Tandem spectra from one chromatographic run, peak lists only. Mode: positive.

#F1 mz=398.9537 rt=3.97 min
strong (>30%): 250.8803 268.8909 380.9434
medium (5-30%): 167.0555 170.9140 188.9247 226.9403 244.9510 306.9067 324.9171 362.9327 398.9540
weak (<5%): 149.0450 152.9043 216.9790 267.8827 342.9274

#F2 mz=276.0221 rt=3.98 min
strong (>30%): 214.9895 216.9854 234.9960
medium (5-30%): 178.0460 196.9793
weak (<5%): 60.0450 86.0972 143.1186 155.9142 178.9701 181.0181 212.9544 219.9969 256.0157 263.9410 276.0220

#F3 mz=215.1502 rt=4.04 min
strong (>30%): 140.9948 157.0973
medium (5-30%): 98.9846 176.9739
weak (<5%): 70.0658 72.0814 116.0708 196.9790

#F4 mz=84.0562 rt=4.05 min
strong (>30%): 84.0562
medium (5-30%): 56.0502
weak (<5%): 50.9598 61.0233 68.0495

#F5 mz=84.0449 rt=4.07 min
strong (>30%): 84.0450
medium (5-30%): 56.0502
weak (<5%): 51.8697 61.8730 76.7810 81.3803 81.4526

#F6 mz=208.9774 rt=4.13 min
strong (>30%): 149.9405 167.9510
medium (5-30%): 72.0450 120.0478 138.0581 173.0741 191.0842 192.0327 192.0685
weak (<5%): 96.0322 107.9304 119.0750 127.0393 135.1171 150.0219 175.9849 181.0558

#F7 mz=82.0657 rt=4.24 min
strong (>30%): 53.0029
medium (5-30%): 53.9982 67.9900 71.0297 78.0091 82.0657

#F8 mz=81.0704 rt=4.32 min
strong (>30%): 79.0549 81.0705
medium (5-30%): 53.0393
weak (<5%): 55.7458 59.8185 64.1879 72.2984 78.7136

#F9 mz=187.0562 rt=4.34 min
strong (>30%): 146.0300
medium (5-30%): 84.9603 100.0249 116.9520 117.9599 118.0353 118.9677 119.9755 128.0195 145.0346 159.0618 163.9651 164.0405
weak (<5%): 86.9934 98.9847 105.0039 134.9625 136.0455 141.0511 141.9836 145.9545 177.0723

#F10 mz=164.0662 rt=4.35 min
strong (>30%): 122.0195 146.0299
medium (5-30%): 84.9603 100.0248 104.0091 116.9518 118.0351 118.9679 119.9755 128.0195
weak (<5%): 85.9637 86.9563 86.9645 121.9664 136.0458

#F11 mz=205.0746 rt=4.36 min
strong (>30%): 84.9603
medium (5-30%): 102.9707 105.0037 118.9429 128.9509 135.9703 136.9533 146.0299 163.0278 176.9718 187.0090 187.0816
weak (<5%): 74.9534 86.9932 90.9482 119.0190 128.0195 145.0344 146.9611 164.0405 181.9758 187.0566

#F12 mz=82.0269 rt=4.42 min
strong (>30%): 53.0029
medium (5-30%): 53.9982 67.9899 80.0582

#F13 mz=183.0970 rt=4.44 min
strong (>30%): 99.0038 113.9641 141.9588
medium (5-30%): 72.9378 80.9933 97.9693 131.9745 159.9693
weak (<5%): 56.9429 90.9482 97.0082 105.0340 140.0299 142.0256 181.0565

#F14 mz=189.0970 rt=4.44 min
strong (>30%): 86.9933 105.0037 147.0504
medium (5-30%): 68.9828 121.9731 123.0142 129.0196 146.0300 147.0309 148.0274 165.0609
weak (<5%): 87.9941 88.9531 106.0047 118.9496 119.0359 128.0196 130.0172 148.0512 165.0421 165.9625 166.0379

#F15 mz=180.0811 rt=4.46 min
strong (>30%): 84.9603 133.9749 138.0342 143.9969 162.0076
medium (5-30%): 97.9918 102.9708 117.9800 120.0239 134.0125 140.0301 161.9701
weak (<5%): 56.9838 99.9107 105.8851 114.9568 115.9640 116.0021 118.9426 119.9430 147.9876 156.9747

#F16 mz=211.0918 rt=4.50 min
strong (>30%): 99.0038 126.9985
medium (5-30%): 80.9932 108.9880 128.0194
weak (<5%): 67.0548 76.8846 95.0860 97.0456 108.9142 145.0090 147.0507 151.8654 167.0952 169.0350 194.0645

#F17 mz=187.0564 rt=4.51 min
strong (>30%): 146.0300
medium (5-30%): 84.9603 100.0248 116.9520 117.9597 118.0352 118.9675 119.9755 128.0195 145.0347 159.0615 163.9650 164.0404
weak (<5%): 86.9934 105.0037 134.9624 136.0455 141.0509 141.9835 145.9544 163.0451 177.0717

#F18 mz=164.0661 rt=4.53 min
strong (>30%): 122.0195 146.0299
medium (5-30%): 84.9602 104.0090 116.9518 118.0354 118.9679 119.9752 128.0194
weak (<5%): 85.9637 86.9561 100.0247 117.9596 121.9661 135.9701 136.0451

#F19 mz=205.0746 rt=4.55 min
strong (>30%): 84.9603
medium (5-30%): 90.9482 102.9707 118.9429 119.0194 128.9510 135.9702 136.9532 145.0346 146.0298 163.0279 176.9720 187.0091 187.0816
weak (<5%): 74.9536 86.9932 101.0087 105.0036 128.0193 167.0551 181.9761 194.9828

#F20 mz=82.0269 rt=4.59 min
strong (>30%): 53.0029
medium (5-30%): 53.9981 67.9898 78.0094 80.0579

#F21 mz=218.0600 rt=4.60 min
strong (>30%): 133.9503 158.9738 176.9720 176.9845 199.9968
medium (5-30%): 106.9923 114.9841 116.9477 125.0027 128.9510 130.9791 134.9580 134.9868 151.9606 152.9978 157.9742 166.9878 175.9847 177.0061 194.9737 194.9830 208.0142

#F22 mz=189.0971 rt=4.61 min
strong (>30%): 86.9933 105.0038 147.0504
medium (5-30%): 68.9829 84.9603 121.9729 123.0142 128.0193 129.0201 146.0298 147.0309 148.0276 148.0511 165.0609
weak (<5%): 86.0968 87.9940 88.9531 118.9494 120.9650 130.0170 165.0412 166.0379

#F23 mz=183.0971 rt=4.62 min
strong (>30%): 99.0038 113.9641 141.9587
medium (5-30%): 72.9378 80.9933 97.9693 131.9745 159.9693
weak (<5%): 56.9429 90.9482 142.0253

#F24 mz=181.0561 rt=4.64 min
strong (>30%): 84.9603 97.0081 181.0565
medium (5-30%): 78.9976 102.9706 111.9688 139.0346 139.9630 140.0301 145.0175 163.0278 163.0457 179.0609
weak (<5%): 95.9740 129.9791 139.0548 146.0634 157.9740 161.0504 163.1118 164.0741

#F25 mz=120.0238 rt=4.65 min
strong (>30%): 56.9656 59.0499 60.0450 72.0939 79.0186 88.0238 93.0705 97.0078 103.0547 120.0237

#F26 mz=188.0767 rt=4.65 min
strong (>30%): 128.0195 146.0299
medium (5-30%): 86.9933 100.0248 105.0036 110.0091 118.0352 147.0307 147.0502 164.0403 165.0607
weak (<5%): 68.9828 86.9563 113.9640 119.0358 123.0139 129.0201 136.0454 159.9685 170.0814

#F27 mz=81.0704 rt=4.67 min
strong (>30%): 79.0549 81.0705
medium (5-30%): 53.0393
weak (<5%): 54.9719

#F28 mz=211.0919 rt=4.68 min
strong (>30%): 99.0038 126.9985
medium (5-30%): 80.9933 108.9880 128.0194 145.0089
weak (<5%): 81.0703 84.9602 95.0860 126.9041 138.0353 147.0506 169.0347 188.7955

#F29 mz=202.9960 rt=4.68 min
strong (>30%): 84.9603 133.9748 143.9969 162.0075
medium (5-30%): 97.9918 102.9706 113.9639 161.9693 179.9801 180.0178 184.9695
weak (<5%): 56.9655 70.9810 116.0021 117.9798 118.9428 119.9433 136.9529 141.9584 151.9854 159.9691 174.9917

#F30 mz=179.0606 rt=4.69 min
strong (>30%): 90.9482 118.9429 136.9533 179.0608
medium (5-30%): 56.9429 74.9534 84.9603 97.0079 137.0390 138.0339 138.9929 155.9743 161.0501
weak (<5%): 68.9388 72.9376 100.9326 101.0963 108.9588 120.0235 143.0394 147.0444 161.0119

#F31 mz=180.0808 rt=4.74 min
strong (>30%): 84.9603 133.9746 138.0342 143.9968 162.0072
medium (5-30%): 97.9917 102.9706 116.0025 117.9800 118.9429 120.0238 134.0127 140.0303 151.9850 161.9697 174.9854
weak (<5%): 62.0233 115.0323 116.9728 140.0376 153.1036 153.1626

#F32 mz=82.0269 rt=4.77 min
strong (>30%): 53.0029
medium (5-30%): 53.9981 67.9899 80.0581

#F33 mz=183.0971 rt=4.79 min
strong (>30%): 99.0038 113.9640 141.9587
medium (5-30%): 72.9378 80.9933 97.9693 131.9744 159.9693
weak (<5%): 56.9429 90.9482

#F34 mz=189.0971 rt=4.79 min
strong (>30%): 86.9933 105.0037 147.0503
medium (5-30%): 68.9828 84.9604 121.9732 123.0139 129.0201 130.0172 146.0299 147.0309 148.0275 165.0607
weak (<5%): 87.9942 88.9532 106.0045 118.9495 120.0327 128.0195 148.0509 165.0422 166.0378

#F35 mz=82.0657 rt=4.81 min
strong (>30%): 53.0029
medium (5-30%): 53.9981 67.9899 71.0300 78.0094 80.0583 82.0657

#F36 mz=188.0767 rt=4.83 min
strong (>30%): 128.0195 146.0299 147.0503
medium (5-30%): 86.9933 100.0247 105.0037 110.0091 113.9640 118.0352 136.0458 147.0305 164.0403 165.0608
weak (<5%): 68.9828 82.0144 119.9758 123.0143 129.0201 129.0394 130.0863 141.9590 170.0810

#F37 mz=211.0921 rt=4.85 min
strong (>30%): 99.0038 126.9985
medium (5-30%): 80.9934 108.9881 147.0502
weak (<5%): 83.9795 92.9929 95.0860 97.0082 100.1299 104.1168 128.0195 143.0913 167.9254

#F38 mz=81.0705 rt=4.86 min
strong (>30%): 79.0549 81.0705
medium (5-30%): 53.0394
weak (<5%): 63.0948 65.0394

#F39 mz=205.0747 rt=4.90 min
strong (>30%): 84.9603 118.9429
medium (5-30%): 74.9533 90.9483 102.9707 105.0037 128.9509 135.9701 136.9533 145.0349 146.0299 163.0278 176.9720 181.9756 186.9654 187.0816
weak (<5%): 86.9933 131.0189 146.9617 186.9357 187.0089 194.9823

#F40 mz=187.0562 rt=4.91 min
strong (>30%): 116.9520 119.9755 146.0299
medium (5-30%): 84.9603 86.9932 88.0219 100.0248 100.9571 105.0035 113.9640 117.9598 118.0353 118.9677 128.0196 134.9624 141.9833 145.0345 145.9544 159.0615 163.9650 164.0403
weak (<5%): 76.9335

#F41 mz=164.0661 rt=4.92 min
strong (>30%): 122.0195 146.0299
medium (5-30%): 84.9602 116.9521 117.9596 118.0353 118.9677 119.9753 121.9667 128.0195
weak (<5%): 85.9637 86.9563 100.0246 104.0091 134.9615 135.9701 136.0455 140.0297

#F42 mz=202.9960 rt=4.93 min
strong (>30%): 84.9603 133.9747 143.9968 162.0075
medium (5-30%): 97.9918 102.9707 113.9638 116.0022 118.9430 136.9534 151.9855 161.9693 179.9802 180.0181 184.9696
weak (<5%): 56.9654 72.9378 117.9799 132.9667 135.9903 141.9586 161.0960

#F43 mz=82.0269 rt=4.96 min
strong (>30%): 53.0029
medium (5-30%): 53.9982 67.9900 71.0299
weak (<5%): 65.9928 80.0581

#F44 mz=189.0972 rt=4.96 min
strong (>30%): 86.9933 105.0037 147.0503
medium (5-30%): 68.9828 88.9530 121.9729 123.0139 147.0308 148.0273 148.0510 165.0608 165.9628
weak (<5%): 56.9655 71.9299 84.9604 87.9942 106.0045 118.9495 129.0199 130.0167 146.0299 170.9631

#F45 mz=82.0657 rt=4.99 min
strong (>30%): 53.0029
medium (5-30%): 53.9981 62.0245 67.9899 71.0298 73.9920 78.0092 80.0580 82.0656

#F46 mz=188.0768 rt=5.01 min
strong (>30%): 86.9933 105.0037 128.0195 146.0299 147.0504
medium (5-30%): 100.0247 110.0090 113.9640 118.0352 136.0457 147.0308 164.0405 165.0610
weak (<5%): 68.9829 82.0145 123.0142 129.0204 131.9742 141.9582 151.1167 159.9688 170.0817

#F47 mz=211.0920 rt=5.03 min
strong (>30%): 99.0037 126.9984
medium (5-30%): 80.9934 95.0859 108.9880 128.0197 145.0086
weak (<5%): 58.9865 69.0701 81.0704 84.9603 85.0653 92.8814 97.0079 126.9248 126.9720 143.1424 147.0504 169.0355

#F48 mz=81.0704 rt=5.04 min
strong (>30%): 79.0548 81.0705
medium (5-30%): 53.0392
weak (<5%): 66.0472 68.9581

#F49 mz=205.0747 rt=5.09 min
strong (>30%): 84.9603 118.9429 136.9534 187.0815
medium (5-30%): 74.9535 86.9933 90.9483 102.9708 105.0037 128.9510 135.9702 145.0173 146.0298 146.9615 163.0276 169.0710 176.9719 181.9753 186.9652 194.9826
weak (<5%): 83.0861 145.0347

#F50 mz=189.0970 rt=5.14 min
strong (>30%): 86.9933 105.0036 147.0503
medium (5-30%): 68.9828 106.0046 118.9496 121.9730 123.0143 129.0203 130.0173 147.0307 148.0272 148.0514 165.0607
weak (<5%): 84.9602 87.9940 119.9575 120.9653 136.9605 147.9896 166.0002 177.0975

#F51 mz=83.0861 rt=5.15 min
strong (>30%): 55.0549
medium (5-30%): 83.0861
weak (<5%): 53.0393

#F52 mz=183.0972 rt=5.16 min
strong (>30%): 99.0037 113.9640 141.9586
medium (5-30%): 72.9377 97.9692 131.9744 159.9692
weak (<5%): 56.9429 80.9933 90.9482

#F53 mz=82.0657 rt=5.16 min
strong (>30%): 53.0029
medium (5-30%): 53.9981 60.0887 67.9898 78.0091 82.0656

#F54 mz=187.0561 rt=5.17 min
strong (>30%): 116.9519 119.9754 146.0299
medium (5-30%): 76.9335 84.9603 88.0220 100.9573 105.0039 117.9597 118.0351 118.9677 128.0195 134.9624 141.9835 145.0346 145.9544 159.0615 163.9401 163.9649 164.0401 168.9249 181.9509

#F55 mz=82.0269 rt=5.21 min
strong (>30%): 53.0029
medium (5-30%): 53.9982 67.9899 71.0298
weak (<5%): 78.0093

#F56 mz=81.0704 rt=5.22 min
strong (>30%): 79.0549 81.0705
medium (5-30%): 53.0393
weak (<5%): 53.9017

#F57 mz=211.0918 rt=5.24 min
strong (>30%): 99.0037 126.9984
medium (5-30%): 80.9933 86.9931 108.9881 110.0094 128.0193
weak (<5%): 84.9604 85.0553 92.9076 95.9380 142.8837 147.0511 174.8038 204.1152

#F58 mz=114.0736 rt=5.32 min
strong (>30%): 72.9378 90.9483
medium (5-30%): 72.0814 73.0475 91.0580
weak (<5%): 68.0683 69.0705 79.0549 96.0813

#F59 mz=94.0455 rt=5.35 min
strong (>30%): 62.0245 71.0297
medium (5-30%): 71.5303
weak (<5%): 72.1766

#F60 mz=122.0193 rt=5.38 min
strong (>30%): 122.0196
medium (5-30%): 70.0133 79.0184 97.0082 104.0090
weak (<5%): 60.9363

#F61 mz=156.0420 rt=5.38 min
strong (>30%): 156.0423
medium (5-30%): 55.9351 56.9355 70.9584 72.9377 74.0970 90.9482 100.0247 102.9481 110.0717 112.0528 113.9639 114.9639 128.0195 128.9509 130.0630 130.9791 132.9583 132.9823 146.9614 150.9687
weak (<5%): 81.0383

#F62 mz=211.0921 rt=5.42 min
strong (>30%): 99.0038 126.9985
medium (5-30%): 68.9829 80.9933 86.9933 95.0862 105.0038 108.9880 110.0092 128.0195 146.0291 147.0503 165.0610 179.7865 184.1681
weak (<5%): 82.0778 83.0863 94.0808 109.1018 125.9708 156.8188 167.0402

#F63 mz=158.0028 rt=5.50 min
strong (>30%): 106.9923 111.9688 125.0027
medium (5-30%): 56.9655 78.9976 95.9739 97.0079 129.9791 139.9635 158.0026
weak (<5%): 60.0451 70.0658 70.9425 72.9381 86.0965 88.0762 88.9529 113.9638 115.9643 117.0226 135.0329 137.1130

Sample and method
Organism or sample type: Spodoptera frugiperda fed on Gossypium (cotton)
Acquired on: Q Exactive
Preparation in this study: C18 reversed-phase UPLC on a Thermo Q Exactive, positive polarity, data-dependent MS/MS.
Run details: material: larval midgut content; method: C18 reversed phase UPLC, positive mode, Q Exactive
Title: Massive Cotton pos gutcontent faeces
